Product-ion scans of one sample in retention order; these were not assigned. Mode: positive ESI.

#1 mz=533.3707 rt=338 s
      M/Z     Abund
 111.0648      0.03
 149.0449      0.03
 179.1194      0.04
 183.1039      0.03
 188.1026      0.03
 190.1327      0.03
 293.1832      0.04
 374.6769      0.03
 531.3599      0.12
 533.3698      1.00

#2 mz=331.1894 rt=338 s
      M/Z     Abund
 119.0486      0.07
 148.9849      0.05
 149.0585      1.00
 173.1353      0.06
 206.1188      0.06
 206.1586      0.06
 289.1446      0.06
 314.1912      0.08
 318.1000      0.05
 331.1873      0.70

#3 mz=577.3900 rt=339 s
      M/Z     Abund
 127.1560      0.08
 149.0643      0.08
 261.1069      0.14
 262.1159      0.14
 337.1023      0.19
 338.1021      0.10
 365.1429      0.14
 532.3048      0.08
 534.2760      0.08
 577.3931      1.00

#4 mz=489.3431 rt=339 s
      M/Z     Abund
 111.0845      0.04
 226.0349      0.06
 313.0589      0.05
 345.2341      0.04
 453.1962      0.05
 470.3196      0.04
 487.0963      0.05
 487.3021      0.09
 487.3397      0.05
 489.3421      1.00

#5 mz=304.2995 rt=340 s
      M/Z     Abund
  91.0513      0.11
 149.0641      0.06
 198.8597      0.04
 212.2354      0.13
 221.0240      0.05
 246.9825      0.05
 260.2335      0.04
 291.1867      0.05
 293.1503      0.06
 304.3018      1.00

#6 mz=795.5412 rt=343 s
      M/Z     Abund
 139.1237      0.03
 148.1274      0.03
 277.1427      0.03
 332.3195      0.03
 337.1096      0.05
 345.2668      0.03
 395.1815      0.03
 538.5171      0.05
 793.4889      0.04
 795.5498      1.00

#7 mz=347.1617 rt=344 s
      M/Z     Abund
  80.9529      0.04
  90.9796      0.05
 149.0602      0.06
 288.2247      0.05
 290.9839      0.05
 291.0940      0.06
 292.0996      0.06
 325.1831      0.05
 345.1796      0.15
 347.1597      1.00

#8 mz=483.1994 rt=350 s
      M/Z     Abund
 121.1031      0.22
 131.0258      0.12
 140.0768      0.11
 313.2706      0.23
 340.2934      0.11
 480.2050      0.24
 480.3132      0.28
 481.2078      0.27
 481.2908      0.24
 483.2036      1.00

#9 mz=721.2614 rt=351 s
      M/Z     Abund
 163.0743      0.27
 181.0495      0.06
 227.1294      0.05
 365.1352      1.00
 366.1408      0.14
 379.1148      0.52
 380.1224      0.19
 381.1145      0.09
 717.9109      0.06
 719.3922      0.08

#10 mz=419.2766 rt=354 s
      M/Z     Abund
  85.0999      0.03
  98.9817      0.03
 209.1459      0.03
 253.0164      0.03
 272.9942      0.03
 323.1922      0.03
 359.2453      0.03
 369.1987      0.03
 417.2417      0.14
 419.2756      1.00

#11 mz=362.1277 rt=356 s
      M/Z     Abund
 105.0336      0.25
 106.0381      0.02
 163.0756      1.00
 164.0788      0.14
 197.0112      0.02
 215.0218      0.02
 301.1091      0.02
 362.1295      0.11

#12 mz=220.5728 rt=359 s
      M/Z     Abund
 105.0349      1.00
 150.9861      0.08
 163.0761      0.23
 179.0022      0.14
 197.0116      0.32
 198.0107      0.10
 209.0288      0.08
 209.0664      0.12
 212.9879      0.08
 215.0229      0.24

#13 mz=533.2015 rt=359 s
      M/Z     Abund
 105.0342      0.14
 149.0587      0.05
 163.0750      0.26
 197.0104      0.06
 215.0224      0.06
 362.1296      1.00
 363.1297      0.11
 399.1144      0.06
 503.1383      0.17
 504.1451      0.07

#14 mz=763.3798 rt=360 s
      M/Z     Abund
 221.0550      0.03
 321.1421      0.12
 365.1346      0.30
 366.1413      0.06
 419.1840      0.05
 419.2774      0.03
 421.2324      1.00
 422.2370      0.14
 423.0945      0.05
 423.2354      0.03

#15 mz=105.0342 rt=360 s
      M/Z     Abund
  77.0396      0.11
  95.0498      0.11
 105.0342      1.00

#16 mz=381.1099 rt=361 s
      M/Z     Abund
 153.1296      0.09
 231.1149      0.12
 234.0211      0.09
 236.0177      0.13
 265.2703      0.09
 283.2515      0.09
 338.7566      0.10
 347.1622      0.09
 371.8002      0.09
 381.1095      1.00

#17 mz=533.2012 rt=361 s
      M/Z     Abund
 105.0343      0.12
 163.0756      0.14
 197.0105      0.04
 301.1110      0.04
 362.1284      1.00
 363.1323      0.09
 399.1123      0.10
 503.1376      0.11
 504.1419      0.04
 521.1547      0.05

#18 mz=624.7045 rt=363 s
      M/Z     Abund
  85.1016      0.08
  89.0606      0.16
 133.0858      0.09
 188.1035      0.10
 199.1259      0.09
 365.1366      0.62
 366.1374      0.11
 617.3643      0.07
 623.0410      0.16
 624.7010      1.00

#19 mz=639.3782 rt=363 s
      M/Z     Abund
  89.0617      0.07
 133.0854      0.06
 166.0905      0.04
 177.1136      0.06
 247.2062      0.04
 632.0554      0.04
 632.3826      0.05
 637.3953      0.04
 637.7230      0.26
 639.3778      1.00

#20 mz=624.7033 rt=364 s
      M/Z     Abund
  89.0613      0.11
 133.0855      0.08
 144.0774      0.05
 177.1125      0.09
 365.1378      0.06
 407.2043      0.05
 451.2339      0.06
 622.6940      0.06
 623.0413      0.13
 624.7015      1.00

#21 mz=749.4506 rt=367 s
      M/Z     Abund
  89.0601      0.04
 133.0856      0.06
 177.1122      0.04
 221.1381      0.03
 291.2319      0.02
 738.4604      0.02
 738.9623      0.02
 746.9712      0.30
 747.4741      0.23
 749.4505      1.00

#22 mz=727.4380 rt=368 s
      M/Z     Abund
  89.0603      0.03
 133.0852      0.06
 177.1123      0.03
 247.2054      0.02
 291.2330      0.02
 716.4519      0.03
 716.9483      0.02
 724.9587      0.28
 725.4612      0.24
 727.4366      1.00

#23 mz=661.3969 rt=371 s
      M/Z     Abund
  89.0619      0.02
 133.0857      0.04
 177.1131      0.03
 221.1369      0.02
 247.2034      0.03
 650.4066      0.03
 650.9187      0.03
 658.9171      0.17
 659.4171      0.14
 661.3978      1.00

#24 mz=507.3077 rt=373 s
      M/Z     Abund
  85.1012      0.03
  89.0604      0.04
 121.0658      0.02
 133.0871      0.03
 177.1111      0.03
 433.2444      0.03
 496.3165      0.03
 496.8180      0.02
 504.8091      0.02
 507.3049      1.00

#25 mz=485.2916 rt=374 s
      M/Z     Abund
  85.1007      0.04
  89.0562      0.02
 133.0872      0.03
 165.0940      0.03
 166.0962      0.02
 177.1117      0.04
 188.1045      0.03
 411.7406      0.02
 482.3071      0.02
 485.2897      1.00

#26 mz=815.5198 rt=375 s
      M/Z     Abund
  89.0615      0.03
 133.0854      0.01
 144.0794      0.01
 375.1949      0.01
 567.3032      0.02
 729.3992      0.02
 730.4026      0.01
 812.4178      0.02
 812.5532      0.02
 815.5120      1.00

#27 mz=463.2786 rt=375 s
      M/Z     Abund
  85.0999      0.10
 127.1461      0.04
 133.0864      0.07
 164.9297      0.04
 165.0940      0.06
 407.2155      0.04
 458.7938      0.04
 460.8004      0.06
 461.3097      0.05
 463.2809      1.00

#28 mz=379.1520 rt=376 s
      M/Z     Abund
 152.0473      0.05
 233.1944      0.04
 241.0728      0.05
 319.2267      0.12
 336.3196      0.04
 341.2110      0.06
 362.1030      0.05
 363.3057      0.10
 369.3642      0.04
 379.1505      1.00

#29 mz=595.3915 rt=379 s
      M/Z     Abund
  89.0629      0.02
 177.1124      0.01
 347.1817      0.01
 385.1777      0.02
 509.2712      0.05
 571.3405      0.01
 584.8691      0.01
 592.4120      0.01
 593.8711      0.01
 595.3829      1.00

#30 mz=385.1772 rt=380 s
      M/Z     Abund
  85.0414      0.02
 199.1271      0.03
 231.1817      0.02
 263.1710      0.03
 267.2078      0.02
 300.1623      0.02
 367.1122      0.02
 379.3978      0.02
 383.2263      0.03
 385.1790      1.00

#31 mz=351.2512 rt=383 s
      M/Z     Abund
  77.0373      0.02
  85.1035      0.02
 111.0787      0.01
 139.1163      0.02
 158.1399      0.02
 308.2516      0.02
 322.7926      0.02
 341.7756      0.01
 349.2507      0.02
 351.2496      1.00

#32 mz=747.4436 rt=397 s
      M/Z     Abund
 179.0678      0.03
 259.0330      0.03
 315.0983      0.04
 389.1732      0.06
 445.2335      1.00
 446.2371      0.20
 447.2394      0.03

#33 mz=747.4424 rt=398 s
      M/Z     Abund
  89.0601      0.02
 177.0280      0.02
 179.0687      0.03
 259.0337      0.03
 315.0945      0.04
 333.1067      0.03
 389.1695      0.06
 445.2325      1.00
 446.2367      0.27
 447.2426      0.03

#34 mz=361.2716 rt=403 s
      M/Z     Abund
  83.0097      0.04
 156.9134      0.04
 163.0712      0.08
 165.0734      0.04
 226.9505      0.04
 251.0700      0.04
 297.2041      0.04
 330.8450      0.04
 359.3026      0.04
 361.2737      1.00

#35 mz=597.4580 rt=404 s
      M/Z     Abund
  85.1021      0.14
  89.0604      0.41
 133.0858      0.78
 177.1122      0.32
 221.1398      0.18
 315.2886      0.14
 415.2537      0.39
 416.2582      0.12
 595.2482      0.50
 597.4623      1.00

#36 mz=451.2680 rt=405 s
      M/Z     Abund
 133.0797      0.03
 166.0896      0.02
 229.1521      0.03
 283.2010      0.03
 369.3029      0.03
 395.3928      0.03
 431.3166      0.03
 448.8241      0.03
 449.2539      0.08
 451.2665      1.00

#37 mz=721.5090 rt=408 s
      M/Z     Abund
 137.0798      0.02
 175.0374      0.02
 337.1069      0.03
 365.1405      0.04
 407.1795      0.03
 409.1927      0.03
 533.3333      0.03
 649.4139      0.02
 719.4930      0.03
 721.5056      1.00

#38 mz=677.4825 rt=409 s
      M/Z     Abund
 210.1072      0.02
 325.1998      0.02
 337.1091      0.14
 357.2716      0.02
 365.1351      0.22
 366.1469      0.06
 538.5196      0.02
 675.4139      0.03
 675.4657      0.05
 677.4795      1.00

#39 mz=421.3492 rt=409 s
      M/Z     Abund
  85.0999      0.18
  89.0614      0.33
  97.1049      0.08
 127.1443      0.10
 133.0861      0.40
 177.1097      0.14
 183.2080      0.09
 239.1465      1.00
 355.2820      0.16
 421.3537      0.52

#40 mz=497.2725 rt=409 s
      M/Z     Abund
 113.0908      0.03
 139.1478      0.01
 142.9483      0.02
 360.8193      0.01
 441.2083      0.03
 460.3166      0.02
 479.3858      0.02
 494.3340      0.02
 495.3308      0.03
 497.2741      1.00

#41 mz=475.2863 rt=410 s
      M/Z     Abund
 141.0173      0.26
 159.0305      0.36
 169.0157      0.39
 187.0249      1.00
 215.0172      0.34
 243.0831      0.11
 271.0775      0.53
 299.1550      0.26
 401.2201      0.19
 473.3231      0.22

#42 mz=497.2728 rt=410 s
      M/Z     Abund
 164.9306      0.02
 367.2133      0.02
 441.2075      0.02
 442.2109      0.02
 479.3900      0.02
 480.3901      0.02
 494.3200      0.02
 495.3192      0.02
 495.3609      0.02
 497.2729      1.00

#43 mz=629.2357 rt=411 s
      M/Z     Abund
 133.0857      0.15
 261.1144      0.07
 337.1067      0.22
 338.1136      0.09
 339.1099      0.07
 409.1272      0.18
 507.2007      0.12
 611.4733      0.09
 626.4245      0.08
 629.2363      1.00

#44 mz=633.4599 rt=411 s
      M/Z     Abund
 262.1127      0.02
 333.1507      0.03
 362.9248      0.02
 628.4901      0.02
 629.2453      0.03
 630.2398      0.19
 631.2417      0.06
 631.3452      0.03
 631.4279      0.03
 633.4540      1.00

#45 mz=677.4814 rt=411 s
      M/Z     Abund
 184.0743      0.02
 303.9681      0.02
 337.1033      0.22
 355.2887      0.02
 365.1347      0.41
 366.1335      0.10
 376.3036      0.02
 445.6759      0.02
 655.6709      0.03
 677.4800      1.00

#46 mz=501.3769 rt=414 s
      M/Z     Abund
 133.0890      0.02
 160.1445      0.01
 386.6767      0.01
 457.3387      0.01
 495.2211      0.02
 498.3435      0.04
 498.4908      0.01
 499.3201      0.03
 499.3734      0.20
 501.3781      1.00

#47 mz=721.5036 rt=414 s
      M/Z     Abund
 107.0536      0.02
 226.9536      0.02
 283.1829      0.02
 338.1089      0.02
 403.2846      0.02
 451.2505      0.02
 608.0504      0.02
 718.4568      0.02
 718.5793      0.02
 721.5114      1.00

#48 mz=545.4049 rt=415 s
      M/Z     Abund
 169.0800      0.02
 337.1081      0.04
 360.1840      0.02
 385.2369      0.02
 417.2707      0.02
 460.2599      0.02
 542.8492      0.02
 543.3286      0.04
 543.3868      0.04
 545.4035      1.00

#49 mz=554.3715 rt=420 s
      M/Z     Abund
  79.0551      0.02
 215.1471      0.03
 226.9555      0.03
 389.2513      0.03
 458.8607      0.03
 485.3706      0.03
 545.4886      0.02
 551.8920      0.03
 552.6138      0.04
 554.3752      1.00

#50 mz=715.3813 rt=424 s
      M/Z     Abund
 337.1049      1.00
 338.1095      0.18
 339.1093      0.04
 401.2651      0.12

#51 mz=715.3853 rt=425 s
      M/Z     Abund
  89.0599      0.05
 337.1029      1.00
 338.1067      0.33
 360.2499      0.04
 401.2738      0.15
 402.2611      0.04
 437.2633      0.03
 615.4313      0.03
 712.4778      0.06
 713.4680      0.07

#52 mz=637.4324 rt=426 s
      M/Z     Abund
 158.9676      0.11
 226.9490      0.22
 325.1949      0.32
 337.1050      0.21
 338.1176      0.10
 519.2388      0.11
 633.4521      0.24
 634.4595      0.56
 635.4568      0.30
 637.4294      1.00

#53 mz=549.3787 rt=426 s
      M/Z     Abund
 170.0623      0.13
 295.1247      0.14
 337.1025      0.16
 353.1693      0.13
 480.3015      0.13
 546.3126      0.17
 546.4096      1.00
 547.3542      0.20
 547.4040      0.44
 549.3704      0.87

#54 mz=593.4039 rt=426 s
      M/Z     Abund
 157.1015      0.07
 393.3558      0.09
 411.3633      1.00
 412.3690      0.33
 429.3776      0.08
 589.4275      0.08
 590.3788      0.18
 590.4367      0.50
 591.4180      0.13
 593.4026      0.54

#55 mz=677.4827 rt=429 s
      M/Z     Abund
 300.1216      0.02
 337.1015      0.23
 338.1076      0.13
 365.1374      0.45
 366.1471      0.08
 489.3156      0.02
 539.5129      0.02
 657.5357      0.02
 668.3016      0.03
 677.4826      1.00

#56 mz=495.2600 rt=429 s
      M/Z     Abund
 112.0875      0.07
 283.1732      0.11
 307.0916      0.08
 362.9229      0.08
 439.1957      0.10
 492.4582      0.10
 493.3322      0.27
 493.4446      0.06
 493.5457      0.07
 495.2541      1.00

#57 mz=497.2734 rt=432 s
      M/Z     Abund
 158.9630      0.05
 385.1408      0.07
 441.2187      0.10
 442.2102      0.08
 476.6714      0.03
 494.3712      0.03
 495.2650      0.04
 495.3368      0.06
 495.5648      0.05
 497.2718      1.00

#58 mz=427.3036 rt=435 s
      M/Z     Abund
  99.0801      0.05
 103.0929      0.05
 110.1053      0.05
 111.1068      0.05
 288.9209      0.07
 326.2808      0.05
 391.4573      0.05
 425.3199      0.06
 425.3968      0.05
 427.3040      1.00

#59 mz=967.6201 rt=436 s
      M/Z     Abund
  87.0470      0.07
 402.2766      0.04
 543.3602      0.04
 797.4981      0.04
 863.5546      0.04
 921.6326      0.09
 922.6058      0.06
 963.6450      0.07
 965.5803      0.09
 967.6180      1.00

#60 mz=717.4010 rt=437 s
      M/Z     Abund
 337.1048      1.00
 338.1085      0.20
 403.2845      0.14
 404.2864      0.03
 715.4861      0.02

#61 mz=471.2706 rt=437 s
      M/Z     Abund
  83.0911      0.02
  87.0464      0.02
  87.0808      0.03
  90.9766      0.04
 403.2843      1.00
 403.3482      0.03
 404.2803      0.19
 405.2906      0.08
 469.3194      0.05
 469.3551      0.04

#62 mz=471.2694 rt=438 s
      M/Z     Abund
 307.1083      0.02
 403.2140      0.02
 403.2833      1.00
 403.4168      0.02
 404.2509      0.06
 404.2848      0.23
 405.2879      0.04
 468.3300      0.02
 469.3478      0.02
 469.4471      0.02

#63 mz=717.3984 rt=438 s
      M/Z     Abund
 337.1057      1.00
 338.0710      0.02
 338.1083      0.24
 339.1103      0.04
 403.2811      0.11
 404.2852      0.05
 714.4745      0.02

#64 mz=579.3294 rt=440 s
      M/Z     Abund
 162.9789      0.30
 180.9898      0.66
 216.9888      0.31
 235.0006      0.74
 262.9954      1.00
 319.0551      0.19
 449.1920      0.45
 505.2530      0.43
 506.2567      0.22
 579.3330      0.83

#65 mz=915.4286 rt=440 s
      M/Z     Abund
 259.0359      0.03
 315.0947      0.09
 471.1764      0.03
 499.2332      0.03
 527.2358      0.04
 545.2486      0.08
 601.3108      1.00
 602.3176      0.30
 603.3199      0.04
 911.6266      0.04

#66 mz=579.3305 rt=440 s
      M/Z     Abund
 152.9937      0.17
 180.9897      0.62
 216.9908      0.22
 235.0006      0.49
 244.9834      0.17
 262.9951      1.00
 449.1951      0.34
 505.2595      0.40
 523.2673      0.18
 579.3336      0.60

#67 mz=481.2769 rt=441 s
      M/Z     Abund
 217.0688      0.06
 225.1088      0.06
 227.7644      0.07
 229.0828      0.06
 256.0910      0.06
 265.2316      0.05
 295.1939      0.05
 329.0416      0.07
 479.4180      0.10
 481.2761      1.00

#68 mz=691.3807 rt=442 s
      M/Z     Abund
 337.0506      0.09
 337.1047      1.00
 338.1105      0.22
 339.1099      0.08
 377.2624      0.10
 378.2958      0.05
 420.8837      0.09
 618.4637      0.06
 688.4342      0.08
 689.5492      0.11

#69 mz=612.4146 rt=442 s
      M/Z     Abund
 117.0871      0.06
 411.3543      0.07
 575.3184      0.06
 576.3340      0.06
 608.8822      0.09
 609.3464      0.07
 609.3762      0.10
 609.9047      0.08
 610.4408      0.09
 612.4155      1.00

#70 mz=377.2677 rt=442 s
      M/Z     Abund
  89.0606      0.05
 125.0241      0.05
 164.9318      0.06
 215.2238      0.05
 226.9357      0.05
 357.2701      0.08
 357.3052      0.06
 362.3026      0.07
 368.3968      0.05
 377.2707      1.00

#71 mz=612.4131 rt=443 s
      M/Z     Abund
 175.1383      0.03
 575.3357      0.02
 601.4327      0.04
 608.8765      0.05
 609.3665      0.06
 609.4136      0.03
 610.3723      0.03
 610.4350      0.07
 610.5629      0.02
 612.4156      1.00

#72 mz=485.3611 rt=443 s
      M/Z     Abund
 149.1305      0.10
 167.0801      0.08
 170.0854      0.09
 216.9258      0.07
 230.1899      0.10
 482.3703      0.21
 482.4599      0.11
 483.3814      0.70
 483.4969      0.08
 485.3564      1.00

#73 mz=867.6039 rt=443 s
      M/Z     Abund
 191.0750      0.14
 226.9487      0.16
 280.9987      0.13
 352.9160      0.13
 648.3664      0.14
 863.5250      0.37
 863.5713      0.44
 864.5779      0.46
 865.7661      0.13
 867.6031      1.00

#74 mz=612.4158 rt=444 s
      M/Z     Abund
 117.0927      0.06
 186.1249      0.03
 215.1402      0.02
 575.3373      0.03
 609.2595      0.02
 609.3683      0.03
 609.3967      0.03
 609.9358      0.04
 610.4330      0.03
 612.4143      1.00

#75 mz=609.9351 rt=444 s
      M/Z     Abund
  99.0834      1.00
 157.1130      0.46
 204.9219      0.44
 244.1650      0.79
 308.2556      0.39
 365.1279      0.48
 447.2813      0.51
 608.3690      0.93
 608.4183      0.48
 609.9316      0.76

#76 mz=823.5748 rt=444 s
      M/Z     Abund
 158.9662      0.09
 226.9604      0.11
 283.0115      0.10
 560.5002      0.08
 645.9866      0.09
 819.5011      0.22
 819.6603      0.08
 820.5062      0.35
 821.5352      0.22
 823.5787      1.00

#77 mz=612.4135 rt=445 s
      M/Z     Abund
  81.0325      0.02
 117.0899      0.04
 175.1341      0.02
 215.1448      0.03
 575.3355      0.03
 609.3731      0.02
 609.9099      0.02
 609.9489      0.02
 610.4443      0.03
 612.4149      1.00

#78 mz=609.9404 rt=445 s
      M/Z     Abund
 117.0904      1.00
 157.1023      0.44
 164.9323      0.55
 186.1241      0.28
 200.9531      0.42
 313.1920      0.27
 323.0846      0.32
 445.3517      0.27
 607.3150      0.25
 608.3698      0.83

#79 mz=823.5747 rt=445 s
      M/Z     Abund
 226.9517      0.17
 262.2503      0.38
 283.0212      0.16
 560.5015      0.15
 678.4017      0.14
 819.4942      0.32
 820.4941      0.49
 820.5423      0.35
 821.5390      0.33
 823.5790      1.00

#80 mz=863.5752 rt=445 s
      M/Z     Abund
 195.0648      0.09
 279.2420      0.08
 604.3664      0.10
 636.7596      0.10
 697.6482      0.13
 698.6740      0.09
 725.9548      0.09
 795.9345      0.08
 861.6035      0.12
 863.5741      1.00

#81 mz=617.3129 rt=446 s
      M/Z     Abund
 179.0658      0.09
 315.1026      0.11
 331.0885      0.10
 337.1036      0.10
 613.4142      0.19
 613.9164      0.23
 614.3793      0.12
 614.4252      0.24
 615.4263      0.14
 617.3082      1.00

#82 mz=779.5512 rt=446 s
      M/Z     Abund
 219.1754      0.05
 226.9529      0.06
 233.1737      0.05
 323.1949      0.06
 401.2664      0.05
 775.5017      0.06
 776.4832      0.14
 776.5995      0.06
 777.5656      0.07
 779.5449      1.00

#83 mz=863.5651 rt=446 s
      M/Z     Abund
  85.1008      0.07
 311.1924      0.07
 337.1084      0.08
 525.3525      0.07
 678.6425      0.07
 817.5484      0.08
 859.5060      0.12
 859.5797      0.07
 861.5978      0.09
 863.5636      1.00

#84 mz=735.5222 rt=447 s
      M/Z     Abund
 177.1754      0.05
 308.0849      0.04
 421.2300      0.04
 487.3700      0.04
 532.4742      0.04
 732.4530      0.05
 733.4202      0.06
 733.4926      0.05
 733.5587      0.04
 735.5271      1.00

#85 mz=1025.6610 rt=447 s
      M/Z     Abund
 212.9723      0.05
 225.1208      0.05
 226.9529      0.09
 525.5123      0.05
 979.6558      0.10
 980.6532      0.08
1021.7216      0.07
1022.7221      0.05
1023.7400      0.05
1025.6619      1.00

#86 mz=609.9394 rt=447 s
      M/Z     Abund
 117.0931      0.47
 215.1474      0.43
 229.1444      0.21
 233.1677      0.30
 336.9375      0.25
 337.1018      0.30
 401.2937      0.28
 486.3410      0.25
 513.2875      0.22
 608.3795      1.00

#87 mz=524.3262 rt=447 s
      M/Z     Abund
  97.1001      0.09
 112.0864      0.11
 124.0436      0.08
 247.1540      0.10
 348.2174      0.08
 521.4355      0.09
 522.3549      0.11
 522.4877      0.11
 522.5983      0.12
 524.3229      1.00

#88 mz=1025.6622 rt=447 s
      M/Z     Abund
 287.2276      0.03
 567.0537      0.03
 824.0743      0.03
 922.6050      0.03
 956.7120      0.03
 979.6560      0.06
 980.6723      0.07
1021.7321      0.08
1023.6805      0.03
1025.6589      1.00

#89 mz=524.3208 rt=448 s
      M/Z     Abund
  79.0538      0.08
 260.2119      0.08
 391.2391      0.08
 404.3065      0.10
 415.4225      0.11
 521.3173      0.09
 521.3629      0.10
 522.3319      0.12
 522.6032      0.11
 524.3246      1.00

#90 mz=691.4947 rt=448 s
      M/Z     Abund
 184.0766      0.05
 337.0990      0.06
 559.2355      0.04
 685.4203      0.05
 685.9483      0.06
 688.3792      0.05
 688.5004      0.11
 688.5635      0.05
 689.4502      0.06
 691.4980      1.00

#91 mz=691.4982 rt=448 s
      M/Z     Abund
 184.0725      0.04
 226.9547      0.07
 337.1033      0.12
 338.1157      0.03
 420.8847      0.03
 552.5373      0.04
 688.4891      0.06
 689.3701      0.09
 689.4529      0.05
 691.4949      1.00

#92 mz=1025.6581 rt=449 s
      M/Z     Abund
 305.2295      0.05
 527.7752      0.05
 645.4863      0.06
 878.8784      0.05
 979.6545      0.13
 980.6567      0.06
1012.8192      0.05
1021.7162      0.07
1022.7485      0.05
1025.6625      1.00

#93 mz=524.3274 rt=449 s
      M/Z     Abund
  87.0454      0.15
 112.0898      0.22
 165.1254      0.11
 186.9171      0.10
 312.3112      0.11
 324.2571      0.10
 504.4426      0.15
 509.3914      0.11
 522.6052      0.21
 524.3247      1.00

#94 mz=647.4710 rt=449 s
      M/Z     Abund
  85.1026      0.05
 145.1033      0.04
 239.1586      0.04
 287.0354      0.04
 337.1042      0.67
 338.1068      0.14
 405.2573      0.05
 645.4349      0.04
 645.4948      0.04
 647.4699      1.00

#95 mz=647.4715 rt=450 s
      M/Z     Abund
 110.1067      0.03
 158.9689      0.07
 234.1615      0.03
 249.1101      0.03
 337.1043      0.53
 338.1090      0.05
 575.3820      0.03
 645.4250      0.06
 645.4818      0.05
 647.4698      1.00

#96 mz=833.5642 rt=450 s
      M/Z     Abund
 184.0711      0.06
 209.0942      0.05
 226.9510      0.10
 333.2076      0.05
 505.2989      0.07
 510.7586      0.05
 531.3232      0.05
 829.6425      0.05
 831.5987      0.07
 833.5569      1.00

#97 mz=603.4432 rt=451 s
      M/Z     Abund
  81.0323      0.04
 117.0910      0.05
 185.1148      0.05
 445.2688      0.05
 501.2804      0.04
 569.3636      0.04
 597.8821      0.04
 600.4910      0.05
 601.3127      0.05
 603.4451      1.00

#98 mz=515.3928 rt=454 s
      M/Z     Abund
 150.1302      0.03
 329.2479      0.02
 344.6628      0.03
 453.3628      0.02
 479.3889      0.02
 512.4756      0.03
 513.3306      0.05
 513.3644      0.05
 513.5111      0.03
 515.3931      1.00

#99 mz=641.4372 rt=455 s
      M/Z     Abund
 233.1730      0.05
 325.2002      0.11
 337.1011      0.04
 357.2798      0.10
 637.5405      0.05
 638.4118      0.05
 638.5381      0.08
 639.4001      0.03
 639.4852      0.03
 641.4358      1.00

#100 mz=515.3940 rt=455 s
      M/Z     Abund
  89.0590      0.07
 111.1193      0.05
 142.9466      0.06
 256.2636      0.08
 257.2717      0.05
 287.1518      0.05
 288.8608      0.05
 513.3492      0.09
 513.4003      0.06
 515.3921      1.00

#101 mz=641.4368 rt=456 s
      M/Z     Abund
 117.0915      0.02
 215.1478      0.03
 357.2823      0.05
 630.9426      0.03
 638.3820      0.02
 638.5428      0.07
 638.9623      0.02
 639.4330      0.02
 639.4714      0.02
 641.4354      1.00

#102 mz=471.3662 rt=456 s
      M/Z     Abund
 189.1266      0.04
 192.1896      0.05
 284.1872      0.05
 343.1576      0.04
 354.2480      0.04
 381.8170      0.04
 411.4036      0.04
 436.3759      0.04
 450.2903      0.06
 471.3647      1.00

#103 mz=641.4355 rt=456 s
      M/Z     Abund
  81.0310      0.02
 117.0926      0.05
 244.1655      0.02
 337.1022      0.04
 357.2821      0.04
 630.9598      0.02
 638.5436      0.07
 638.9600      0.02
 639.4594      0.04
 641.4350      1.00

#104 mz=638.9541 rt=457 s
      M/Z     Abund
 175.1317      1.00
 186.1255      0.74
 233.1780      0.79
 337.1058      0.76
 357.2785      1.00
 505.3695      0.84
 634.6043      0.70
 635.4188      0.76
 637.3945      0.78
 638.9635      0.74

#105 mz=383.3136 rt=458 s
      M/Z     Abund
 149.1341      0.38
 195.1230      0.42
 271.1860      0.38
 289.2921      0.68
 338.3031      0.42
 338.3424      1.00
 339.3018      0.41
 339.3448      0.59
 344.2896      0.38
 381.1292      0.39

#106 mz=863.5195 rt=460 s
      M/Z     Abund
 216.9198      0.06
 264.9250      0.05
 401.2909      0.06
 445.3160      0.09
 551.3245      0.15
 552.3215      0.07
 826.9415      0.05
 859.6426      0.08
 861.6000      0.08
 863.5257      1.00

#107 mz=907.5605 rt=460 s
      M/Z     Abund
 133.0930      0.03
 226.9483      0.06
 252.8796      0.04
 287.9933      0.04
 357.1071      0.03
 489.3295      0.03
 803.6320      0.03
 833.3104      0.04
 905.5131      0.04
 907.5479      1.00

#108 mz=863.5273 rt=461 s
      M/Z     Abund
 177.1176      0.05
 185.1916      0.04
 206.9178      0.04
 226.9519      0.06
 327.2322      0.04
 337.1086      0.11
 402.2899      0.08
 551.3199      0.07
 859.6615      0.05
 863.5233      1.00

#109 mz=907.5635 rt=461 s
      M/Z     Abund
 200.9521      0.36
 226.9534      1.00
 286.9899      0.29
 335.8713      0.29
 401.2870      0.36
 533.3644      0.28
 582.3416      0.36
 842.5093      0.26
 904.6199      0.47
 905.6257      0.40

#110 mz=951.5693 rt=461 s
      M/Z     Abund
 226.9527      0.05
 264.9333      0.04
 366.1512      0.04
 518.3154      0.04
 591.2733      0.04
 620.3708      0.04
 631.4610      0.04
 690.4481      0.04
 949.6863      0.06
 951.5786      1.00

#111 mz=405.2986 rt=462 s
      M/Z     Abund
 125.0936      0.05
 136.9986      0.04
 329.1599      0.04
 331.9723      0.04
 337.1080      0.13
 361.3474      0.05
 389.3598      0.05
 403.1444      0.05
 403.2789      0.06
 405.2967      1.00

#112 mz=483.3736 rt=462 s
      M/Z     Abund
  97.1013      0.12
 146.1116      0.10
 189.1117      0.13
 342.2968      0.08
 480.3661      0.10
 481.2642      0.11
 481.3609      0.42
 481.4081      0.09
 481.4574      0.35
 483.3775      1.00

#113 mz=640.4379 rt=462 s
      M/Z     Abund
 175.1345      0.10
 274.1392      0.06
 325.1987      0.24
 331.7387      0.08
 358.2765      0.09
 601.5461      0.07
 637.3943      0.13
 637.4437      0.07
 637.5347      1.00
 638.5372      0.29

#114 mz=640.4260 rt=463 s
      M/Z     Abund
 115.0775      0.05
 117.0904      0.05
 325.2015      0.14
 337.1087      0.11
 637.3533      0.07
 637.4102      0.05
 637.5379      0.41
 638.3891      0.04
 638.5407      0.40
 640.4267      1.00

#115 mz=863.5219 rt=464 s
      M/Z     Abund
 226.9538      0.06
 280.2732      0.03
 296.1111      0.03
 358.2796      0.03
 364.9417      0.03
 445.3179      0.05
 459.2102      0.06
 551.3445      0.08
 861.5685      0.04
 863.5268      1.00

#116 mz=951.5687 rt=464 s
      M/Z     Abund
 226.9506      0.03
 287.2233      0.03
 427.2962      0.03
 437.2756      0.03
 440.8037      0.03
 489.3395      0.09
 497.8139      0.03
 591.2889      0.03
 949.7380      0.03
 951.5776      1.00

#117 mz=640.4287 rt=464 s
      M/Z     Abund
 200.1218      0.07
 337.1042      0.17
 465.3917      0.07
 594.8348      0.09
 637.4130      0.15
 637.5411      0.75
 638.4097      0.14
 638.5425      0.50
 638.8990      0.09
 640.4266      1.00

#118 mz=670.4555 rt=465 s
      M/Z     Abund
 101.0724      0.06
 121.0998      0.06
 226.9503      0.07
 363.1591      0.07
 553.9893      0.07
 604.7711      0.06
 659.4907      0.07
 667.5021      0.15
 667.5400      0.08
 670.4603      1.00

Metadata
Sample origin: Homo sapiens
Mass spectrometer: maXis
Material: feces
Data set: Danone fermentation study
Keywords: fecal, fermentation, fermented foods
Accession: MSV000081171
